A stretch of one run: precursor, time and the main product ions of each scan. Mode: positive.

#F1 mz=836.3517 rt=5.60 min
294.1099(1000)
295.1133(171)
296.1183(21)
312.1204(124)
313.1242(21)
565.2312(24)

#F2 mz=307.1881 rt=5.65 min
113.0602(24)
114.0622(18)
137.0574(63)
138.0675(36)
145.0279(23)
149.0561(31)
177.0555(41)
192.0806(27)
220.0724(27)
248.0674(40)
263.0563(18)
264.0668(32)
278.0812(145)
279.0844(28)
288.0671(25)
307.1880(1000)

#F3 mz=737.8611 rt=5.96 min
288.1587(65)
289.1608(27)
300.1596(95)
301.1651(25)
307.1322(1000)
308.1351(78)
310.1390(21)
316.1389(38)
332.1187(51)
350.1269(79)
368.1478(63)
450.7091(387)
451.2104(243)
451.7108(75)
453.2440(31)

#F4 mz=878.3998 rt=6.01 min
308.1257(1000)
309.1290(185)
310.1325(22)
326.1361(184)
327.1392(36)
447.6861(32)
456.6908(150)
457.1921(91)
457.6937(30)
590.2534(61)
590.7552(55)
591.2566(22)
593.2629(33)

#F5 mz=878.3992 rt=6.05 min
308.1259(1000)
309.1291(184)
310.1323(21)
326.1362(168)
327.1395(31)
447.6866(21)
456.6909(90)
457.1925(54)
590.2535(43)
590.7556(37)
593.2626(41)

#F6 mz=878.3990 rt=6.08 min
308.1257(1000)
309.1289(190)
310.1320(22)
326.1362(119)
327.1392(21)
456.6907(42)
457.1919(24)
593.2618(30)

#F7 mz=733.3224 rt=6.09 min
213.0545(37)
286.1430(45)
298.1434(77)
305.1167(165)
314.1229(172)
323.1286(60)
330.1032(23)
348.1123(99)
447.6858(1000)
448.1879(565)
448.6901(213)
449.1918(48)
449.6859(31)
456.6905(935)
457.1926(495)
457.6935(183)
458.1947(50)
458.6890(24)
468.1981(24)
590.2517(129)
590.7531(114)
591.2562(44)

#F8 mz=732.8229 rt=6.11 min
213.0554(30)
286.1438(40)
298.1436(60)
305.1175(88)
314.1211(131)
323.1293(58)
330.1020(32)
348.1130(87)
447.6843(825)
448.1865(460)
448.6901(139)
449.1912(40)
456.6903(1000)
457.1924(541)
457.6941(189)
458.1936(41)
458.6856(30)
468.2005(38)
468.7009(23)
590.2532(131)
590.7520(118)
591.2569(39)

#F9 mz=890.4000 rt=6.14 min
308.1256(695)
309.1288(129)
320.1257(1000)
321.1290(202)
322.1377(47)
326.1361(101)
338.1357(35)
605.2615(31)

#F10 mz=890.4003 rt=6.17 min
308.1256(617)
309.1289(114)
320.1257(1000)
321.1288(195)
322.1364(39)
326.1361(85)
605.2618(23)

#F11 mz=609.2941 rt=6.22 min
308.1253(123)
309.1282(23)
324.1564(1000)
325.1596(206)
326.1625(24)

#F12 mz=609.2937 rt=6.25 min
308.1264(127)
309.1278(69)
310.1405(79)
320.1255(194)
321.1283(202)
322.1359(43)
324.1566(1000)
325.1607(199)
326.1592(26)

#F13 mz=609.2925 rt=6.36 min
177.0542(40)
201.0572(46)
277.1420(57)
286.1449(85)
308.1270(1000)
309.1292(202)
310.1406(134)
310.1774(175)
320.1248(75)
321.1288(65)
322.1401(214)
323.1456(64)
324.1555(903)
325.1616(261)
326.1320(138)

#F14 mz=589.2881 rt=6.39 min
112.0755(58)
135.0443(70)
168.1025(60)
187.0354(29)
201.0543(261)
272.1292(54)
286.1446(1000)
287.1480(252)
288.1551(77)
302.2059(32)
308.1263(385)
309.1275(33)
326.1368(67)
335.0909(175)
336.0915(36)
373.1069(86)
401.1003(213)
402.1048(72)
420.1808(248)
421.1807(77)
486.1873(68)
487.1936(48)

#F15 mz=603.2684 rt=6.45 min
84.0816(53)
112.0759(94)
135.0434(44)
171.0431(41)
201.0541(702)
202.0585(124)
217.0492(64)
241.0504(51)
284.1285(556)
285.1322(112)
286.1443(1000)
287.1459(976)
288.1570(303)
289.1533(57)
302.1374(196)
303.1432(37)
314.1739(344)
315.1789(156)
318.2377(46)
326.1370(41)
336.1621(64)
500.1682(55)

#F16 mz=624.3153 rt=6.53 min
112.0754(126)
161.0595(21)
164.1066(22)
169.0644(57)
197.0595(35)
199.0750(62)
227.0700(543)
228.0733(79)
312.1596(1000)
313.1627(230)
314.1689(46)

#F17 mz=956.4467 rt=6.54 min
334.1416(1000)
335.1448(204)
336.1555(119)
352.1519(138)
353.1551(30)
645.2940(33)

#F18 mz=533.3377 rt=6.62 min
112.0753(177)
161.0598(25)
164.1066(31)
169.0650(74)
197.0594(43)
199.0752(77)
222.1851(1000)
223.1887(187)
227.0699(462)
228.0714(71)
312.1596(624)
313.1617(134)

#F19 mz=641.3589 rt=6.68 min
98.0598(27)
131.0485(25)
161.0596(52)
165.1146(179)
227.0698(37)
312.1593(39)
313.1606(25)
316.1905(82)
326.1750(1000)
327.1788(252)
328.1851(43)
334.1418(109)

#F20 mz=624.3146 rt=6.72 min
112.0752(125)
164.1067(28)
169.0645(42)
197.0595(29)
199.0753(48)
227.0704(364)
228.0740(50)
312.1594(625)
313.1624(104)
316.1900(35)
338.1714(29)
475.9938(23)
477.9887(38)
540.0059(91)
558.0162(31)
622.0287(1000)

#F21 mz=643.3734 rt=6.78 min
112.0750(25)
131.0495(34)
135.0428(123)
161.0597(38)
165.1135(26)
167.1288(24)
187.0731(26)
194.1497(24)
227.0719(64)
228.0760(40)
229.1211(57)
231.1017(23)
312.1599(110)
313.1636(85)
314.1743(75)
316.1896(631)
317.1946(146)
326.1737(86)
328.1908(1000)
329.1948(218)
334.1381(70)
338.1690(25)

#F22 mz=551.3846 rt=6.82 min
131.0488(136)
161.0595(220)
162.0632(22)
167.1305(70)
168.1373(23)
224.2009(1000)
225.2042(163)
227.1066(22)
229.1223(25)
328.1910(544)
329.1942(127)

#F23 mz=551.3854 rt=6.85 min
131.0486(159)
135.0448(20)
151.1124(20)
161.0598(198)
162.0625(24)
167.1299(69)
168.1358(25)
177.0539(35)
224.2012(1000)
225.2048(157)
227.1059(36)
229.1222(31)
328.1908(536)
329.1944(133)

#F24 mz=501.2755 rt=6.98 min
86.0965(42)
112.0760(463)
113.0792(52)
131.0503(82)
135.0433(71)
181.0617(36)
201.0541(67)
211.0753(100)
245.0969(56)
266.1567(87)
275.1086(139)
285.0912(41)
286.1421(57)
303.1005(287)
331.0974(151)
349.1089(131)
388.1352(50)
388.1913(723)
389.1911(195)
416.1874(1000)
417.1887(391)
418.1949(47)

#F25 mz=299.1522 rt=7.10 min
103.0576(51)
115.0550(308)
131.0472(71)
135.0443(422)
141.0705(556)
142.0739(52)
143.0480(194)
151.1006(66)
159.0439(71)
161.0592(65)
164.1053(47)
169.0666(539)
170.0710(57)
171.0448(157)
173.0580(65)
197.0599(184)
199.0731(120)
201.0548(1000)
202.0588(153)
227.0705(264)
258.1829(134)
286.1434(180)

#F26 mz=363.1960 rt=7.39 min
135.0462(1000)
344.2920(722)
356.2180(659)

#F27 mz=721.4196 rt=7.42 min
366.2037(1000)
367.2067(232)
368.2092(30)
378.2041(177)
379.2055(50)

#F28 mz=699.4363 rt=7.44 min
86.0968(24)
135.0435(110)
222.1832(23)
255.1388(40)
344.2222(1000)
345.2256(225)
346.2235(24)
356.2222(213)
357.2245(51)

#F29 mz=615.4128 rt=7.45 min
250.2164(32)
272.1984(114)
366.2035(1000)
367.2071(265)
368.2113(32)

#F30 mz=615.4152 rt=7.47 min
250.2177(24)
272.1992(102)
308.1260(66)
334.1412(45)
366.2038(1000)
367.2079(239)
368.2097(39)

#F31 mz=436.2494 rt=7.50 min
112.0738(123)
131.0504(51)
135.0449(162)
160.0465(47)
161.0581(99)
166.1235(54)
201.0562(505)
202.0565(104)
213.0559(60)
286.1432(1000)
287.1495(135)
295.1710(44)
305.1533(107)
310.1467(57)
314.2125(52)
323.1680(156)
333.1459(53)
351.1518(82)
436.2494(275)

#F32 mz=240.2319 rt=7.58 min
86.0947(157)
238.2150(48)
240.2315(1000)

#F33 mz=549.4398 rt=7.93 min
201.0542(74)
264.2309(141)
265.2340(21)
286.1438(256)
286.2141(1000)
287.1499(38)
287.2177(180)
288.1622(24)
304.2240(97)

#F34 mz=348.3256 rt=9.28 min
81.0700(48)
95.0854(66)
107.0888(67)
112.0756(65)
121.1004(51)
138.0895(55)
140.1046(50)
261.2220(51)
278.2538(70)
346.3082(153)
348.3277(1000)

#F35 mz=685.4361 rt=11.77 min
671.4661(12)
683.4420(12)
685.4350(1000)

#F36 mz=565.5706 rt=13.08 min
80.9455(37)
281.2938(156)
282.2227(69)
282.2802(1000)
283.2805(186)
299.3055(326)
300.3089(47)
309.3258(204)
310.3108(966)
311.3143(208)
312.3234(35)
327.3360(206)
328.3367(83)
563.3882(55)
565.5665(151)

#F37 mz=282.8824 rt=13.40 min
112.0781(59)
115.0535(189)
135.0456(223)
143.0488(237)
159.0478(51)
171.0440(273)
173.0541(118)
190.8706(67)
200.8622(52)
201.0543(1000)
208.8815(69)
224.8936(53)
226.8912(73)
234.9893(55)

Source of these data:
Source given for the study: food metagenome
MS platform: maXis
Run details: extract: ethanol-water (19:1); setting: solid material, frozen; material: Black_pepper_dried; method: C18 reverse phase UHPLC, ESI positive, Bruker maXis impact HD; food category: food_source_plant
Project: GFOP - Food - Beverage - Data set 1
Repository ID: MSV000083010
